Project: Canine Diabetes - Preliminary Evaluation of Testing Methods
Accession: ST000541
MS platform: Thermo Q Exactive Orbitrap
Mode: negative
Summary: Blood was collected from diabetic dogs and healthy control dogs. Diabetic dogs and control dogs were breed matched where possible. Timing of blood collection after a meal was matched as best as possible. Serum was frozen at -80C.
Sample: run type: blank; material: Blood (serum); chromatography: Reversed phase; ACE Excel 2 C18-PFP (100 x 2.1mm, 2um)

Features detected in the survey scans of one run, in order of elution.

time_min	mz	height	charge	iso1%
0.73	155.866	1.6e5	-	-
0.73	132.868	1.6e5	-	-
0.73	134.865	1.6e5	-	-
0.73	234.801	1.4e5	-	-
0.73	72.992	1.4e5	-	-
0.73	170.833	8.8e4	-	-
0.73	179.842	8.3e4	-	-
0.73	177.845	7.1e4	-	-
0.73	136.863	7.0e4	-	-
0.73	172.831	6.9e4	-	-
0.73	194.895	6.4e4	-	-
0.73	148.990	6.3e4	-	-
0.73	235.799	6.0e4	-	-
0.73	174.964	5.8e4	-	-
0.73	192.854	5.0e4	-	-
0.73	238.798	4.4e4	-	-
0.73	184.859	4.1e4	-	-
0.73	206.851	3.7e4	-	-
0.73	161.850	3.4e4	-	-
0.74	223.849	2.7e5	1	12
0.74	221.852	2.6e5	-	-
0.74	132.030	2.1e5	-	-
0.74	153.869	2.0e5	-	-
0.74	96.969	1.4e5	-	-
0.74	180.831	1.3e5	-	-
0.74	230.801	1.3e5	-	-
0.74	232.800	1.2e5	-	-
0.74	236.799	1.1e5	-	-
0.74	209.834	1.0e5	-	-
0.74	233.801	9.9e4	-	-
0.74	222.853	7.7e4	-	-
0.74	220.855	7.3e4	-	-
0.74	231.803	7.2e4	-	-
0.74	228.803	7.2e4	-	-
0.74	209.850	4.5e4	-	-
0.74	187.861	4.5e4	-	-
0.74	174.986	1.8e5	-	-
0.74	174.840	1.4e5	-	-
0.74	173.990	8.4e4	-	-
0.74	250.843	5.6e4	-	-
0.74	231.879	4.0e4	-	-
0.74	254.845	3.8e4	-	-
0.74	244.972	3.6e4	-	-
0.74	188.001	3.1e4	-	-
0.74	252.844	9.9e4	-	-
0.74	119.947	7.8e4	-	-
0.74	229.882	6.3e4	-	-
0.74	103.003	3.2e4	-	-
0.74	121.944	3.1e4	-	-
0.75	190.999	1.1e5	-	-
0.75	291.012	6.3e4	-	-
0.75	648.875	5.6e4	-	-
0.75	246.846	5.1e4	-	-
0.75	248.843	5.1e4	-	-
0.75	139.001	4.6e4	-	-
0.75	251.844	4.2e4	-	-
0.75	250.777	4.1e4	-	-
0.75	104.021	4.1e4	-	-
0.75	200.009	3.8e4	-	-
0.75	245.012	1.4e5	-	-
0.75	105.017	9.8e4	-	-
0.75	253.774	8.7e4	-	-
0.75	290.016	8.4e4	-	-
0.75	190.002	7.5e4	-	-
0.75	252.774	6.7e4	-	-
0.75	249.775	6.6e4	-	-
0.75	249.845	5.4e4	-	-
0.75	131.013	5.2e4	-	-
0.75	221.009	5.0e4	-	-
0.75	289.019	4.9e4	-	-
0.75	265.859	4.2e4	-	-
0.75	84.976	4.0e4	-	-
0.75	257.772	4.0e4	-	-
0.75	267.856	3.9e4	-	-
0.75	235.005	3.8e4	-	-
0.75	234.009	3.4e4	-	-
0.75	213.997	3.1e4	-	-
0.76	175.009	9.2e4	-	-
0.76	255.772	7.9e4	-	-
0.76	243.755	1.3e5	-	-
0.76	239.760	1.0e5	-	-
0.76	83.975	8.4e4	-	-
0.76	214.014	7.5e4	-	-
0.76	251.774	7.4e4	-	-
0.76	113.988	7.3e4	-	-
0.76	207.012	5.4e4	-	-
0.76	254.773	5.0e4	-	-
0.76	245.752	4.0e4	-	-
0.76	218.993	3.4e4	-	-
0.76	208.786	3.1e4	-	-
0.76	189.002	2.5e5	-	-
0.76	241.758	2.1e5	-	-
0.76	188.006	1.2e5	-	-
0.76	233.009	1.1e5	-	-
0.76	172.006	1.0e5	-	-
0.76	215.995	9.8e4	-	-
0.76	78.918	9.5e4	-	-
0.76	232.013	8.4e4	-	-
0.76	213.018	7.0e4	-	-
0.76	206.789	6.5e4	-	-
